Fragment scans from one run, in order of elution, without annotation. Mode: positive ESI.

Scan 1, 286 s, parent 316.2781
(95.050,13); (114.093,8); (149.056,7); (149.983,6); (197.026,11); (210.906,8); (239.183,8); (248.244,3); (249.239,9); (250.259,7); (251.237,6); (256.259,12); (259.085,8); (259.115,7); (260.232,5); (261.093,9); (268.257,9); (278.259,16); (280.264,100); (281.272,23); (285.184,5); (296.251,1); (298.272,15); (306.150,8)

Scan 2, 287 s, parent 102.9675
(84.958,100); (88.026,19); (88.524,16); (90.524,24); (99.533,17)

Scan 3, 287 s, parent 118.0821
(84.849,7); (88.644,8); (118.084,100)

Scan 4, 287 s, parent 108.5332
(88.023,74); (95.852,10); (96.006,6); (98.511,100); (99.529,56); (108.537,37)

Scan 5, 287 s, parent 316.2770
(98.107,9); (124.113,6); (149.062,3); (189.115,7); (209.030,7); (214.219,18); (244.897,10); (250.252,30); (252.259,8); (253.072,11); (257.077,7); (262.249,16); (277.833,6); (278.246,7); (278.339,1); (278.724,3); (280.266,100); (281.266,11); (298.275,20); (300.157,12); (305.230,2); (311.106,5)

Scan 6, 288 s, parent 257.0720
(87.109,78); (89.055,100); (91.048,76); (112.119,84); (212.235,70); (233.103,88); (246.074,81)

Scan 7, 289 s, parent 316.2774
(94.065,1); (95.084,1); (97.100,2); (109.102,1); (197.190,7); (198.192,1); (214.215,4); (235.248,1); (248.237,2); (250.252,14); (251.256,3); (260.234,7); (261.233,1); (262.251,4); (263.235,4); (268.260,1); (278.245,10); (279.250,1); (280.263,100); (281.265,23); (282.272,3); (298.274,26); (299.278,3); (308.163,1)

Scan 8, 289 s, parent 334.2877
(102.065,39); (120.069,50); (149.130,47); (163.151,55); (167.084,78); (176.903,59); (190.115,40); (192.091,52); (227.097,31); (251.233,8); (256.252,42); (269.921,44); (280.260,68); (281.275,43); (282.169,33); (286.101,9); (298.275,100); (300.189,13); (310.935,19); (312.911,41); (316.289,100); (316.317,35); (317.283,33); (331.252,22)

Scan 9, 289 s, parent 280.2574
(171.128,6); (209.042,9); (221.194,7); (234.893,10); (235.082,4); (236.125,5); (248.242,5); (250.247,4); (259.052,7); (260.981,3); (263.888,1); (264.239,5); (268.969,7); (280.262,100)

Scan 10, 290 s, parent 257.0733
(163.148,88); (167.090,86); (207.855,9); (216.124,100); (239.023,42); (239.164,43); (240.936,70); (241.079,41); (248.146,50); (252.974,46); (253.120,37); (255.120,54)

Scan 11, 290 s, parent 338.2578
(185.012,71); (193.122,47); (194.912,69); (217.071,98); (240.966,58); (267.862,100); (272.896,97); (318.205,14); (328.915,69); (331.235,60); (331.924,22); (336.234,82)

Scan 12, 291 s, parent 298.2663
(162.127,19); (174.050,20); (183.028,10); (226.225,19); (230.049,15); (237.097,18); (250.256,24); (263.899,13); (265.121,24); (278.242,9); (280.263,100); (280.331,15); (281.266,40); (282.910,16); (285.001,7); (293.141,18)

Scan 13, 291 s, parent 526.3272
(89.059,30); (103.073,100); (104.076,11); (117.089,51); (129.091,15); (131.103,8); (133.085,49); (146.094,13); (147.098,40); (161.120,28); (175.132,13); (177.110,44); (189.117,9); (191.127,35); (194.127,7); (221.138,14); (231.142,15); (235.152,12); (249.172,13); (251.079,12); (267.179,8); (281.195,9); (282.703,8); (283.176,10); (414.267,8)

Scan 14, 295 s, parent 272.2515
(99.043,7); (147.032,11); (218.152,8); (224.178,8); (234.952,9); (240.101,1); (254.250,100); (255.155,3); (255.247,25); (256.250,11); (258.907,8)

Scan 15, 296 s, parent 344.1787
(123.115,3); (133.061,3); (135.124,4); (140.037,2); (162.019,100); (163.022,11); (164.017,3); (189.172,3); (202.105,4); (209.150,3); (227.177,2); (237.959,4); (240.228,15); (241.234,5); (255.187,3); (276.146,5); (289.012,5); (308.908,2); (309.211,3); (320.905,2)

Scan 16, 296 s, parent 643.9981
(89.059,97); (102.069,30); (114.055,35); (118.088,41); (131.069,31); (133.087,100); (155.104,40); (177.112,42); (178.119,52); (200.140,37); (208.124,42); (221.132,64); (222.134,34); (259.110,32); (322.224,41); (323.213,45); (327.195,40); (349.149,29); (360.138,37); (376.963,29); (378.155,41); (379.181,35); (393.202,30); (413.131,35); (416.266,29); (430.705,33); (441.203,30); (449.958,41); (480.257,32); (511.698,38); (579.823,29); (606.749,42); (610.742,30); (617.460,52); (639.035,32); (641.347,40)

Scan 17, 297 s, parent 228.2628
(228.268,100)

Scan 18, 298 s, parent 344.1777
(85.025,16); (99.082,16); (117.073,15); (162.017,100); (164.019,16); (177.021,13); (193.040,11); (226.889,12); (227.098,11); (230.251,12); (231.245,11); (240.228,8); (241.227,11); (242.232,15); (248.237,7); (270.911,20); (273.077,10); (278.187,10); (290.212,11); (293.978,14); (303.157,8); (308.909,10); (310.886,16); (314.674,22); (325.255,14)

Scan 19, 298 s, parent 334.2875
(153.098,59); (189.122,63); (201.863,77); (203.031,72); (217.081,70); (257.061,59); (263.075,32); (268.865,84); (269.162,29); (275.133,59); (281.270,77); (284.927,67); (296.896,39); (298.141,74); (302.882,80); (308.902,73); (309.130,63); (313.942,53); (317.280,100)

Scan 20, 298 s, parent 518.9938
(115.076,24); (133.088,55); (134.091,29); (177.114,25); (205.102,35); (227.004,30); (251.079,31); (264.981,26); (280.257,22); (291.193,21); (303.106,33); (309.155,25); (313.057,36); (324.878,23); (331.374,28); (346.158,23); (373.219,28); (374.222,21); (378.853,28); (395.483,24); (401.230,25); (403.209,27); (405.922,22); (413.269,24); (421.807,28); (429.688,34); (450.215,28); (451.936,21); (456.812,26); (465.010,22); (473.140,35); (484.787,28); (498.498,73); (498.997,30); (507.495,52); (517.291,100)

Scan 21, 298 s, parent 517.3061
(89.056,57); (111.074,52); (113.057,27); (117.091,32); (124.079,36); (133.089,91); (135.008,29); (139.048,26); (159.099,27); (175.106,33); (177.109,43); (189.093,30); (195.140,37); (221.137,32); (228.148,31); (230.261,28); (233.111,25); (268.191,35); (293.109,43); (317.930,31); (341.003,29); (353.209,29); (363.326,33); (365.112,25); (403.243,36); (419.980,32); (441.523,36); (447.260,28); (451.113,38); (459.004,34); (463.515,44); (473.241,34); (475.492,36); (498.484,29); (501.306,29); (507.498,100)

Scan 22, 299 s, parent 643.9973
(89.059,57); (95.086,12); (108.072,12); (133.084,100); (146.094,43); (157.082,12); (159.103,14); (177.111,85); (198.771,13); (213.150,14); (222.138,17); (264.935,12); (267.184,12); (272.828,21); (284.141,17); (305.208,12); (305.277,14); (309.894,16); (333.203,17); (335.160,13); (349.179,16); (370.761,16); (376.207,16); (389.171,12); (441.287,12); (453.790,15); (458.200,14); (487.806,14); (507.246,13); (528.293,12); (556.650,17); (569.077,12); (571.324,14); (590.850,32); (591.452,14); (623.271,13)

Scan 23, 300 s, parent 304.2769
(109.096,54); (156.132,25); (166.054,54); (216.103,81); (261.035,100); (261.112,59); (264.908,54); (268.260,99); (268.873,31); (269.924,88); (283.241,14); (286.268,64); (287.202,89); (287.278,53); (295.176,26)

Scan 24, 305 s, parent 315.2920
(149.058,7); (193.057,7); (224.193,7); (230.006,3); (250.227,4); (254.246,100); (255.247,10); (268.717,1); (277.211,5); (298.286,4); (299.284,4); (302.909,8); (305.166,8)

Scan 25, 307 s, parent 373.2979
(146.077,1); (254.247,100); (255.251,17); (273.864,1)

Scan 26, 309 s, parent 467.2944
(89.059,54); (103.074,100); (109.092,44); (115.052,51); (117.090,92); (147.103,52); (175.097,47); (177.110,44); (181.095,70); (187.112,45); (191.108,47); (191.130,51); (199.092,38); (221.138,43); (229.069,44); (238.140,55); (249.120,51); (268.154,45); (280.184,47); (283.901,42); (301.909,50); (368.884,49); (370.900,41); (386.903,38); (399.367,47); (413.418,64); (416.274,51); (423.702,45); (431.227,44); (446.855,51); (447.895,48); (464.883,44); (465.258,60); (467.291,96)

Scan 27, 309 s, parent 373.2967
(254.246,100); (255.250,13); (256.249,1)

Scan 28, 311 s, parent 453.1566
(89.066,71); (167.070,59); (221.031,44); (233.072,45); (236.079,71); (279.186,58); (295.085,61); (323.223,42); (341.241,40); (350.881,87); (356.989,71); (377.880,86); (382.274,43); (385.774,28); (386.258,48); (389.928,26); (391.253,73); (396.862,40); (401.257,45); (406.343,34); (411.182,33); (412.842,26); (422.284,45); (433.666,49); (437.169,100); (437.256,82); (451.270,78); (451.321,55)

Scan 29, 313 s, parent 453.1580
(103.073,100); (117.089,98); (121.085,31); (133.090,47); (143.108,32); (159.029,27); (163.033,31); (166.079,34); (175.151,32); (177.110,65); (204.060,40); (215.125,29); (221.141,31); (237.158,32); (240.193,34); (247.084,32); (267.176,34); (283.174,36); (287.228,32); (289.919,27); (326.208,28); (331.172,34); (333.183,26); (351.164,42); (360.825,31); (378.842,33); (393.255,27); (398.852,30); (409.276,28); (435.998,34); (441.223,28)

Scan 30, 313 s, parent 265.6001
(148.086,77); (157.976,89); (169.049,85); (177.021,83); (205.139,70); (247.048,60); (254.099,66); (263.163,100)

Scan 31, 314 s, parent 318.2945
(153.047,10); (154.953,6); (186.902,12); (205.117,3); (209.063,11); (239.929,8); (265.254,7); (269.962,2); (271.287,6); (279.072,12); (296.140,12); (300.288,7); (308.915,14); (318.298,100)

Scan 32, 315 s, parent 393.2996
(89.058,36); (141.087,16); (167.033,14); (177.115,43); (211.024,20); (217.070,26); (223.746,31); (224.117,36); (238.104,39); (241.160,24); (246.988,24); (253.068,37); (265.144,22); (268.258,76); (281.136,37); (290.237,74); (290.272,9); (291.250,60); (299.262,32); (304.209,27); (307.174,6); (335.309,100); (336.304,22); (337.258,40); (340.890,41); (354.206,21); (360.158,31); (371.880,7); (375.449,17); (377.007,22); (380.944,43); (381.836,16); (391.192,20)

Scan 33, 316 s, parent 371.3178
(268.263,100); (269.267,16); (270.276,1)

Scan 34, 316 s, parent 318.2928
(143.151,4); (157.153,21); (183.120,10); (185.152,19); (227.950,6); (240.269,13); (256.284,13); (262.866,23); (264.263,30); (265.252,11); (266.959,21); (267.952,20); (269.918,27); (270.275,14); (272.886,5); (275.275,4); (277.218,17); (281.904,24); (282.275,24); (282.312,4); (282.688,20); (283.278,17); (298.920,11); (300.292,100); (301.797,5); (308.901,25); (316.184,25); (316.335,25)

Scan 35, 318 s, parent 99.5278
(87.997,58); (88.021,100); (97.026,64)

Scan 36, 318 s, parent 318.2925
(136.078,39); (232.937,48); (233.095,38); (260.916,37); (264.269,29); (276.916,26); (282.278,96); (291.138,39); (297.183,37); (300.284,24); (301.298,25); (309.177,31); (316.320,100); (316.691,16)

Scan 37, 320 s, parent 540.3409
(89.058,19); (103.075,66); (108.077,14); (117.090,100); (131.073,17); (131.107,18); (133.084,90); (146.091,13); (161.116,58); (175.134,18); (177.116,30); (187.113,12); (191.119,27); (205.151,18); (209.121,14); (225.060,13); (228.115,12); (231.102,18); (235.140,13); (237.138,12); (237.161,21); (239.142,21); (241.142,17); (251.184,14); (315.243,13); (319.160,17); (389.214,14); (422.844,14); (491.284,13); (498.482,14); (507.504,14)

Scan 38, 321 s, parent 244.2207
(109.861,58); (206.959,73); (226.141,21); (227.198,100)

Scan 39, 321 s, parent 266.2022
(165.007,77); (167.139,64); (212.922,65); (213.128,57); (228.915,62); (247.132,67); (248.937,51); (255.012,82); (257.132,100); (257.931,41); (259.086,39); (262.066,43); (264.074,40)

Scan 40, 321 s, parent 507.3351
(89.061,44); (95.080,18); (103.072,48); (117.089,99); (131.108,17); (133.086,100); (147.103,62); (161.116,19); (177.123,34); (178.112,23); (190.120,18); (191.123,17); (197.087,18); (219.122,18); (221.129,23); (223.171,16); (226.113,17); (235.153,28); (262.840,22); (273.173,16); (283.176,16); (292.180,24); (365.241,16); (369.372,18); (375.193,16); (389.877,17); (410.186,18); (421.235,21); (443.497,25); (448.796,16); (451.994,17); (456.830,18); (459.014,18); (498.493,16); (505.299,33); (505.782,21)

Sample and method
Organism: Homo sapiens
MS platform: maXis
Clinical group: healthy
Method: C18 reverse phase, ESI positive, maXis
Material: facial skin swab
Extract: ethanol-water 1:1
Project: Shiseido skin samples
Tags: skin, beauty products
